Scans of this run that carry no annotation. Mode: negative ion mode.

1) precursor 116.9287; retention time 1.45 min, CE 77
99.9259	31
100.9261	1
116.9287	100

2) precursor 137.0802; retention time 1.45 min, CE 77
41.9986	12
42.9821	5
61.9883	12
66.0099	15
76.9702	11
77.9656	11
79.9576	20
93.0347	10
94.9806	30
109.9425	10
110.9457	11
111.9376	100
120.9606	5
120.9850	6
137.0803	44

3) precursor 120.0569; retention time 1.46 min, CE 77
61.9883	2
63.9064	1
68.9530	1
75.0638	1
79.9575	2
91.0587	12
120.0570	100

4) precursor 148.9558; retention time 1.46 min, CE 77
41.9986	18
42.0544	12
59.0137	15
61.9884	85
63.9927	79
70.0033	11
79.9576	24
118.9080	100
121.0297	95
121.1421	13
121.9923	16
122.9759	14

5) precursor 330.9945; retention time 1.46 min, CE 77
61.9884	11
74.9619	4
89.9490	4
91.0588	2
92.9281	6
119.9471	6
120.0570	100
144.9619	48
178.0155	51
188.9517	32
228.9444	3

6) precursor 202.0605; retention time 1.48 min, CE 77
49.3336	68
54.2325	60
55.4890	59
56.0340	61
57.1495	59
62.2292	58
66.4950	65
69.2772	67
98.8017	61
100.7875	66
104.7059	62
116.0544	61
117.2055	58
118.3772	66
120.0571	100
143.6332	73

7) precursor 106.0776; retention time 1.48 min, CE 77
51.9737	1
59.9966	13
90.9317	1
106.0777	100

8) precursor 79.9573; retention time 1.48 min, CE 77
46.9327	1
47.9729	1
61.8926	1
79.9574	100

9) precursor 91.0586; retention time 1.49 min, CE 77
48.9165	1
50.0035	1
58.0518	1
60.8991	1
66.9927	1
91.0586	100

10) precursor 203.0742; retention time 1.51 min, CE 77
46.0812	20
47.7144	20
83.7215	18
87.0757	20
89.7148	16
94.2293	20
112.6747	18
131.4111	25
138.2406	18
150.2880	18
151.2557	21
154.2494	20
158.9775	100

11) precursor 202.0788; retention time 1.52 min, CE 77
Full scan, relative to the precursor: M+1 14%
59.0139	10
61.9885	5
117.9288	4
120.0569	2
158.9775	100

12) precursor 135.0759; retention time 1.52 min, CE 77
61.9884	3
74.8884	1
80.9653	1
81.9242	1
89.0430	1
94.0525	1
99.9260	1
106.0777	4
107.0501	1
109.9422	20
125.9932	1
133.0086	1
135.0760	100

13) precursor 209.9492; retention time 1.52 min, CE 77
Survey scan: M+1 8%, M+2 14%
61.9884	100
81.9532	3
124.9717	11
209.9491	24

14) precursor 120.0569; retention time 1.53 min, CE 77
61.9884	2
75.0636	1
79.9574	3
91.0586	12
120.0570	100

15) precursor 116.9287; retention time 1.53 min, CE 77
59.0139	1
99.9258	29
116.9286	100

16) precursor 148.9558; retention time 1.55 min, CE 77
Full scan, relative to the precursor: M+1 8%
41.9986	18
59.0140	19
61.9885	71
63.9625	13
63.9928	42
79.9574	24
118.9079	71
121.0297	100
122.9762	12

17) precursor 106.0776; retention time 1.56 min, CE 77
59.9966	13
106.0777	100

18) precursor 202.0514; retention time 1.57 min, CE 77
46.2560	78
49.0542	80
69.0067	88
90.5359	74
94.6649	81
120.0574	100
122.5398	76
135.2095	95

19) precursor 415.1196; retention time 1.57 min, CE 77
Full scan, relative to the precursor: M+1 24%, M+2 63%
59.0139	5
61.9883	13
79.9574	41
94.9810	6
122.9758	100
144.9618	56
188.9516	37
198.9164	3
225.0370	3
268.9414	6
324.8718	3

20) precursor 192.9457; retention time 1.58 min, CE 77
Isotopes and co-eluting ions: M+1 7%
146.9591	4
148.9560	100
192.9457	4

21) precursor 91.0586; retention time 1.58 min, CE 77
40.6808	1
40.7062	1
40.8455	1
51.7202	1
58.8101	1
59.0139	1
60.5693	1
62.3715	1
71.3053	1
85.9464	1
91.0586	100

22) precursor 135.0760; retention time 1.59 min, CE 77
61.9885	6
65.0144	2
79.9575	2
80.9653	3
92.0255	1
99.9259	5
106.0777	2
107.0504	4
109.9422	66
135.0760	100

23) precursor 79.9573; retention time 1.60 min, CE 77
79.9574	100

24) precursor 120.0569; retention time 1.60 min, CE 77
61.9884	3
79.9574	1
85.8909	1
91.0586	12
120.0570	100

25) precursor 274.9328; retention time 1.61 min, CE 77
61.9884	100
80.9653	10
119.9471	19
121.9442	19
139.0513	3
146.9589	10
166.0623	18
190.9485	6
194.0571	3

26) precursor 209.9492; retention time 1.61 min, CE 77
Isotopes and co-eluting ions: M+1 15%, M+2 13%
61.9884	100
81.9532	4
124.9717	11
124.9800	2
209.9492	25

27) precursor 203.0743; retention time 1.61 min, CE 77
46.0338	91
81.8891	100
85.1011	93
90.9669	90

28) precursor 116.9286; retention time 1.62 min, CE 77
59.0138	1
99.9259	31
100.9262	1
116.9287	100

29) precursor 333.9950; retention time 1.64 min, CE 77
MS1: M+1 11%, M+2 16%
61.9884	15
76.9591	3
79.9574	17
91.0588	3
94.9252	5
94.9811	2
119.9473	5
120.0570	100
121.9919	2
122.9759	39
144.9620	3
146.9589	48
170.9972	5
178.0155	26
180.0126	26
180.9350	3
190.9487	38
230.9416	3
245.9287	2

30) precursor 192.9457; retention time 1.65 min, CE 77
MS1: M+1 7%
146.9592	2
148.9559	100
163.0280	4
192.9459	4

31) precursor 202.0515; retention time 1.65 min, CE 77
52.3702	71
55.5230	71
59.9743	67
68.4332	68
83.1741	82
106.6535	78
120.0570	100
123.6016	83
180.1618	80

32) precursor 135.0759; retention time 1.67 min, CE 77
61.9884	12
65.0147	3
66.0099	4
79.9575	4
80.9653	4
99.9259	6
107.0505	7
109.9422	100
135.0760	91

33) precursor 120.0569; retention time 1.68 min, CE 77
60.9887	1
61.9884	2
75.0637	2
79.9575	2
91.0586	12
120.0570	100

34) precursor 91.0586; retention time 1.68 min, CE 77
47.0169	1
49.1935	1
63.6002	1
65.4617	1
86.3817	1
91.0586	100

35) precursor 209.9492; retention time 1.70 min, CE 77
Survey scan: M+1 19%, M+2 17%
61.9883	100
81.9532	3
124.9716	10
209.9491	26

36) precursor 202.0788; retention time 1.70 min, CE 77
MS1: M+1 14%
50.2570	84
52.8926	80
55.3135	73
55.3413	84
56.5198	89
66.3131	84
68.2241	72
71.2447	75
96.4041	100
96.7576	77

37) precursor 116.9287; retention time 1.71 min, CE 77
59.0140	1
71.0140	1
99.9259	33
116.9288	100

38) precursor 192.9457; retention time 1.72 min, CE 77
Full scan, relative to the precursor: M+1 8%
59.0140	2
111.0201	4
146.9591	3
148.9559	100
163.0282	3
192.9459	5

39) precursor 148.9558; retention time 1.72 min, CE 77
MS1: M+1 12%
41.9986	18
46.9929	11
49.0307	13
59.0140	20
61.9884	85
63.9624	17
63.9926	84
79.9575	46
80.0772	14
80.9652	15
82.0801	13
105.0345	15
118.9079	79
121.0297	100
121.9920	34
141.0323	14

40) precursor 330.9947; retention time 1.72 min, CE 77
61.9884	18
74.9619	3
89.9491	3
92.9282	5
119.9470	11
120.0569	100
144.9619	50
170.9972	3
178.0156	54
188.9516	33
228.9447	3

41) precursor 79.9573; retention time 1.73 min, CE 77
47.0184	1
49.9268	1
64.9553	1
79.9574	100

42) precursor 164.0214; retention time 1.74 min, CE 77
42.9439	2
45.0149	3
45.9934	3
56.9815	2
61.9884	4
65.9984	3
66.0098	7
78.9190	4
79.9575	3
90.0097	21
92.0506	85
93.0347	3
106.0287	3
107.0125	6
117.0208	20
120.0455	17
134.0235	100
136.0405	9
141.8514	3
164.0215	94

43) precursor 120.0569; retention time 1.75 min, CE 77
61.9884	7
71.0117	1
75.0637	1
79.9574	7
91.0586	12
120.0570	100

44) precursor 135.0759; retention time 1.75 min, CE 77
55.0190	2
61.9883	14
66.0099	3
79.9574	6
80.9653	9
99.9258	8
106.0777	2
107.0503	5
108.0221	2
108.0458	3
109.9422	100
135.0760	60

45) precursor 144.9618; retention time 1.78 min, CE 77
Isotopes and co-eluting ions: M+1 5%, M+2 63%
57.0347	31
59.0140	56
61.9884	51
83.0141	82
98.8538	27
99.0817	53
127.0040	100
127.9769	27

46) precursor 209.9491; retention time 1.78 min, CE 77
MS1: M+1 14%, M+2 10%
61.9884	100
81.9532	3
124.9717	10
209.9491	25

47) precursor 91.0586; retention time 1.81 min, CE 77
59.0139	1
91.0586	100

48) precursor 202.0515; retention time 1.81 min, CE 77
59.0138	49
60.9897	46
116.9289	100
120.0571	81
137.1651	39

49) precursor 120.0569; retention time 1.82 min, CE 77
40.9400	1
56.9198	1
61.9884	30
79.9574	20
91.0586	9
120.0569	100

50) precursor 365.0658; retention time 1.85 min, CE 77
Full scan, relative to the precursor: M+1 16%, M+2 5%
59.0139	23
61.9884	40
61.9904	6
79.9573	33
80.9655	9
94.0871	7
94.9808	10
122.9758	100
135.1606	7
137.8418	7
254.2254	8
282.0230	7
282.8643	8
283.2644	64

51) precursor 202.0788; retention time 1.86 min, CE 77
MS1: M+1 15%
59.0139	89
61.9884	19
79.9658	8
100.9259	9
117.9289	15
120.0575	7
121.0297	100
144.9584	8
159.0335	11

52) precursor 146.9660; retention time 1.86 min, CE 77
45.9935	3
61.9884	100

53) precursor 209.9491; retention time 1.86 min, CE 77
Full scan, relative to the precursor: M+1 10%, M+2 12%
61.9884	100
81.9532	2
124.9716	8
209.9491	26

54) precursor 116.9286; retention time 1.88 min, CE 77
59.0139	2
71.0139	2
99.9258	31
100.9260	1
116.9286	100

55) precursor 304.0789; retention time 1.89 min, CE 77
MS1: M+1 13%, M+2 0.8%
61.9883	100

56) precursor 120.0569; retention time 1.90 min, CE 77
61.9884	71
79.9574	40
91.0587	10
92.0505	2
120.0570	100

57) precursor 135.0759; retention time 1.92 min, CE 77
52.9315	3
61.9884	16
66.0098	4
79.9574	9
80.9653	12
92.0505	3
99.9259	13
107.0505	5
109.9421	100
135.0760	53

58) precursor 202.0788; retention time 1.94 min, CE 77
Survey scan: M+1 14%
55.9626	6
59.0139	99
61.9884	15
101.1021	7
117.9289	16
120.9925	7
121.0296	100
121.0888	13
131.0382	7
131.9195	7
137.9411	15

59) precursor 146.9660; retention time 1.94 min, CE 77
45.9935	3
61.9884	100

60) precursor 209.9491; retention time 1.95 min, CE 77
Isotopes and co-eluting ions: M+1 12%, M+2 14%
61.9884	100
124.9715	4
209.9491	24

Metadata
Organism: Mus musculus
MS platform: Thermo orbitrap exploris 240
Study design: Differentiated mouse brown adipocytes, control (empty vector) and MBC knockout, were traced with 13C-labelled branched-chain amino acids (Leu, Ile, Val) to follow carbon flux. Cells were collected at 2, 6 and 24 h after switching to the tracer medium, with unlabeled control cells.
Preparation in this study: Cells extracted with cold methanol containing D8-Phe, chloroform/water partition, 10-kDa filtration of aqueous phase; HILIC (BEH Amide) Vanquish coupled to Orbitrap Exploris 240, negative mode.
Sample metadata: genotype: control (empty vector); treatment: 13C-labelled BCAA (Leu, Ile, Val) tracer; material: differentiated brown adipocytes; time: 24 h
Study: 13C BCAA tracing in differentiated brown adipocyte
